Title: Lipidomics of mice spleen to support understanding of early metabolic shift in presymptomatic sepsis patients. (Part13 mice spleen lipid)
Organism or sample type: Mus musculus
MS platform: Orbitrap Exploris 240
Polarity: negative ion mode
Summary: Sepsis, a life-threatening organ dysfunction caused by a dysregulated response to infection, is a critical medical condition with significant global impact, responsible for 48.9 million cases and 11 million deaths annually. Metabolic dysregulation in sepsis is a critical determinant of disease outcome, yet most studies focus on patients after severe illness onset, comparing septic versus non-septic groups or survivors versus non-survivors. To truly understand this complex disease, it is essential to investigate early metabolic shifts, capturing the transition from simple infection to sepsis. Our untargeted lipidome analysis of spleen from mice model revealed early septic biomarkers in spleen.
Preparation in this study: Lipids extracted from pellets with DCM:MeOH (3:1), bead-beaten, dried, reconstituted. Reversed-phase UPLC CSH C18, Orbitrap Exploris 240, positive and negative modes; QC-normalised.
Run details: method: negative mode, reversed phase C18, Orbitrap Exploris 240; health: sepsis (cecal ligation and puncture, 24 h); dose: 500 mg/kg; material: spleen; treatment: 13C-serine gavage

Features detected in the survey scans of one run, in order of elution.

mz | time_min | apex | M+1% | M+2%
231.932 | 6.68 | 2.3e5 | - | -
552.181 | 6.68 | 2.3e5 | - | -
205.988 | 6.68 | 2.2e5 | - | -
624.206 | 6.68 | 2.1e5 | - | -
365.884 | 6.68 | 1.7e5 | - | -
519.327 | 6.68 | 1.5e5 | - | -
878.215 | 6.69 | 7.2e5 | 87 | -
223.028 | 6.69 | 7.0e5 | - | -
877.126 | 6.69 | 4.0e5 | 82 | 86
967.174 | 6.69 | 3.4e5 | 80 | 76
544.350 | 6.69 | 2.5e5 | - | -
420.840 | 6.69 | 2.3e5 | - | -
491.359 | 6.69 | 1.8e5 | - | -
313.078 | 6.70 | 6.5e5 | 25 | 18
885.548 | 6.70 | 2.5e5 | 52 | -
297.047 | 6.70 | 2.2e5 | - | -
371.066 | 6.70 | 1.8e5 | 41 | -
737.537 | 6.71 | 4.3e5 | 48 | 38
893.492 | 6.72 | 1.5e5 | - | -
799.525 | 6.73 | 1.8e5 | - | -
1013.496 | 6.73 | 1.6e5 | - | -
877.523 | 6.74 | 5.5e5 | 52 | 17
945.510 | 6.74 | 3.4e5 | 50 | -
815.552 | 6.76 | 9.8e5 | 47 | 19
892.488 | 6.76 | 1.9e5 | - | -
883.539 | 6.77 | 2.5e5 | 50 | -
727.107 | 6.78 | 1.4e6 | 68 | 55
799.137 | 6.78 | 2.6e5 | 68 | -
818.067 | 6.78 | 2.4e5 | - | -
803.195 | 6.78 | 2.0e5 | 68 | 59
909.549 | 6.79 | 1.1e6 | 57 | 20
933.127 | 6.79 | 6.4e5 | 63 | 51
962.079 | 6.79 | 6.1e5 | 69 | 59
947.177 | 6.79 | 4.1e5 | 86 | -
952.051 | 6.79 | 3.8e5 | 68 | 89
853.135 | 6.79 | 2.3e5 | 65 | 78
880.152 | 6.79 | 1.6e5 | 87 | 87
820.064 | 6.80 | 1.9e5 | - | -
738.507 | 6.82 | 6.1e5 | 42 | -
980.517 | 6.82 | 4.3e5 | 57 | 30
801.129 | 6.82 | 2.4e5 | - | -
986.533 | 6.82 | 1.9e5 | 68 | 30
950.176 | 6.82 | 1.8e5 | 45 | -
902.523 | 6.82 | 1.5e5 | 49 | -
918.547 | 6.83 | 7.4e5 | 46 | 24
840.531 | 6.83 | 2.8e5 | - | -
1048.505 | 6.83 | 2.4e5 | 60 | 22
346.018 | 6.83 | 2.4e5 | - | -
875.146 | 6.83 | 2.0e5 | 76 | -
1038.078 | 6.84 | 5.7e5 | 92 | 75
898.152 | 6.84 | 4.5e5 | - | -
968.101 | 6.84 | 3.8e5 | - | -
512.166 | 6.84 | 1.8e5 | 32 | -
970.101 | 6.84 | 1.5e5 | - | -
966.104 | 6.85 | 3.4e5 | 90 | -
802.128 | 6.85 | 1.8e5 | - | -
929.132 | 6.86 | 6.2e5 | 89 | 109
956.151 | 6.86 | 5.5e5 | 89 | 84
949.176 | 6.88 | 2.9e5 | - | -
969.101 | 6.88 | 2.0e5 | - | -
770.512 | 6.89 | 9.9e5 | 48 | 16
1011.129 | 6.89 | 6.5e5 | 58 | 25
1020.018 | 6.89 | 3.1e5 | 67 | 56
958.072 | 6.89 | 2.5e5 | 73 | 56
1018.022 | 6.89 | 2.5e5 | 89 | -
956.073 | 6.89 | 1.9e5 | 76 | -
1028.050 | 6.90 | 7.1e5 | 84 | 105
341.049 | 6.91 | 3.0e5 | - | -
818.516 | 6.91 | 2.1e5 | 46 | 14
263.889 | 6.93 | 1.5e5 | - | -
207.837 | 6.96 | 3.8e5 | - | -
205.840 | 6.96 | 3.8e5 | - | -
1083.157 | 6.96 | 1.8e5 | - | -
810.528 | 6.97 | 3.0e5 | 50 | 26
1104.067 | 6.97 | 1.6e5 | 71 | 42
261.892 | 6.99 | 2.2e5 | - | -
782.637 | 7.00 | 1.3e6 | 49 | 15
1081.166 | 7.00 | 1.8e5 | 96 | -
1084.152 | 7.00 | 1.6e5 | 82 | 52
249.978 | 7.01 | 7.7e5 | - | -
977.132 | 7.01 | 2.3e5 | - | -
352.853 | 7.01 | 1.7e5 | - | -
967.173 | 7.02 | 3.1e5 | 90 | 81
221.842 | 7.03 | 5.4e5 | - | -
877.124 | 7.03 | 4.1e5 | 86 | 79
944.562 | 7.03 | 1.5e5 | 64 | -
502.138 | 7.04 | 2.4e5 | 31 | -
255.822 | 7.04 | 2.3e5 | - | -
492.109 | 7.04 | 2.0e5 | 33 | 99
856.510 | 7.05 | 6.1e5 | 57 | 20
918.481 | 7.05 | 4.3e5 | 57 | 25
734.497 | 7.05 | 2.3e5 | 56 | -
924.498 | 7.05 | 2.0e5 | 53 | 27
219.845 | 7.06 | 8.7e5 | - | -
257.819 | 7.06 | 2.4e5 | - | -
986.468 | 7.06 | 2.4e5 | 58 | 27
979.450 | 7.06 | 1.8e5 | 56 | -
836.581 | 7.10 | 4.4e5 | 52 | 16
902.591 | 7.10 | 4.4e5 | 60 | 18
886.060 | 7.15 | 6.1e5 | 74 | -
894.091 | 7.15 | 2.2e5 | 54 | -
892.047 | 7.15 | 1.8e5 | 44 | -
888.058 | 7.16 | 8.5e5 | 61 | 60
844.531 | 7.16 | 3.8e5 | 60 | 16
720.222 | 7.16 | 2.4e5 | - | -
859.198 | 7.17 | 5.4e5 | 70 | 59
904.125 | 7.17 | 1.8e5 | 72 | -
701.297 | 7.17 | 1.8e5 | 56 | -
710.193 | 7.17 | 1.8e5 | 44 | 75
919.146 | 7.18 | 3.6e5 | - | -
920.166 | 7.18 | 2.4e5 | 70 | 74
906.502 | 7.18 | 2.4e5 | - | -
901.245 | 7.18 | 2.1e5 | 65 | 43
766.515 | 7.18 | 1.8e5 | - | -
952.052 | 7.18 | 1.7e5 | 87 | 94
815.232 | 7.19 | 3.3e5 | 69 | 50
956.102 | 7.19 | 3.3e5 | 76 | 87
948.069 | 7.19 | 3.3e5 | 59 | 58
946.071 | 7.19 | 2.5e5 | 85 | -
966.129 | 7.19 | 1.6e5 | - | -
863.160 | 7.21 | 4.5e5 | 79 | 79
931.145 | 7.21 | 2.9e5 | 64 | 95
937.177 | 7.21 | 2.9e5 | 59 | 55
854.139 | 7.22 | 1.6e5 | - | -
586.331 | 7.22 | 1.5e5 | - | -
916.146 | 7.23 | 1.4e6 | 78 | 63
930.199 | 7.23 | 2.4e5 | 60 | -
1008.147 | 7.23 | 2.3e5 | - | -
736.492 | 7.23 | 2.2e5 | - | -
1030.466 | 7.23 | 1.7e5 | 75 | -
962.079 | 7.23 | 1.7e5 | 73 | 87
730.251 | 7.23 | 1.5e5 | 41 | -
817.158 | 7.24 | 1.1e6 | 75 | 73
1083.494 | 7.24 | 4.2e5 | 60 | 35
983.518 | 7.24 | 2.2e5 | - | -
985.472 | 7.24 | 1.6e5 | - | -
984.465 | 7.24 | 1.5e5 | - | -
953.536 | 7.25 | 1.4e6 | 55 | 20
893.154 | 7.25 | 1.3e6 | 76 | 81
727.108 | 7.25 | 5.2e5 | 72 | 49
803.103 | 7.25 | 4.3e5 | 80 | 59
1021.522 | 7.25 | 3.3e5 | 68 | 24
585.328 | 7.25 | 2.7e5 | - | -
1001.518 | 7.25 | 2.3e5 | 60 | 28
943.506 | 7.25 | 2.0e5 | 50 | 52
1151.481 | 7.25 | 1.6e5 | 72 | -
1005.493 | 7.25 | 1.6e5 | 53 | 22
1015.507 | 7.26 | 8.0e5 | 55 | 19
970.522 | 7.26 | 1.7e5 | 41 | -
969.511 | 7.27 | 1.6e5 | - | -
801.126 | 7.28 | 2.9e5 | 74 | -
231.932 | 7.28 | 2.0e5 | - | -
223.028 | 7.29 | 6.6e5 | - | -
371.066 | 7.29 | 3.3e5 | 27 | 24
297.047 | 7.29 | 3.3e5 | 24 | 19
491.359 | 7.30 | 2.7e5 | 38 | -
760.513 | 7.31 | 4.1e5 | 42 | -
1027.230 | 7.31 | 2.9e5 | 80 | 78
1086.474 | 7.31 | 1.9e5 | 56 | 30
816.531 | 7.32 | 6.9e5 | 51 | 46
1024.504 | 7.32 | 4.8e5 | - | -
1017.485 | 7.32 | 1.6e5 | 72 | -
946.492 | 7.32 | 1.6e5 | 56 | 54
877.214 | 7.34 | 4.7e5 | 75 | 73
830.494 | 7.34 | 3.8e5 | 50 | -
910.522 | 7.34 | 2.7e5 | - | -
889.251 | 7.34 | 2.5e5 | 88 | 69
892.464 | 7.34 | 2.4e5 | 72 | -
1092.493 | 7.34 | 1.6e5 | - | -
956.517 | 7.35 | 1.1e6 | 54 | 19
803.196 | 7.35 | 9.5e5 | 74 | 58
878.522 | 7.35 | 3.0e5 | 61 | -
843.549 | 7.35 | 2.8e5 | - | -
884.518 | 7.35 | 2.2e5 | - | -
940.540 | 7.35 | 1.9e5 | 61 | 39
962.534 | 7.36 | 4.4e5 | 48 | 18
1025.508 | 7.36 | 2.5e5 | 43 | -
1031.536 | 7.36 | 1.6e5 | 70 | -
911.570 | 7.37 | 5.0e5 | 67 | 19
221.025 | 7.39 | 7.1e5 | 7 | -
967.173 | 7.39 | 2.0e5 | 89 | 77
512.166 | 7.39 | 1.8e5 | 30 | -
210.950 | 7.40 | 9.3e5 | - | -
256.955 | 7.40 | 8.3e5 | 4 | 5
493.242 | 7.40 | 5.5e5 | 29 | -
229.874 | 7.42 | 2.1e5 | - | -
229.921 | 7.42 | 1.9e5 | - | -
219.845 | 7.43 | 5.8e5 | - | -
221.842 | 7.43 | 4.2e5 | - | -
215.868 | 7.43 | 2.9e5 | - | -
205.840 | 7.43 | 2.6e5 | - | -
261.892 | 7.43 | 2.0e5 | - | -
263.889 | 7.43 | 1.5e5 | - | -
299.002 | 7.45 | 4.0e5 | - | -
207.837 | 7.45 | 3.3e5 | - | -
720.497 | 7.45 | 3.1e5 | 66 | -
879.594 | 7.45 | 2.5e5 | - | -
217.865 | 7.45 | 2.0e5 | - | -
504.135 | 7.45 | 1.6e5 | 31 | -
492.109 | 7.46 | 1.8e5 | - | -
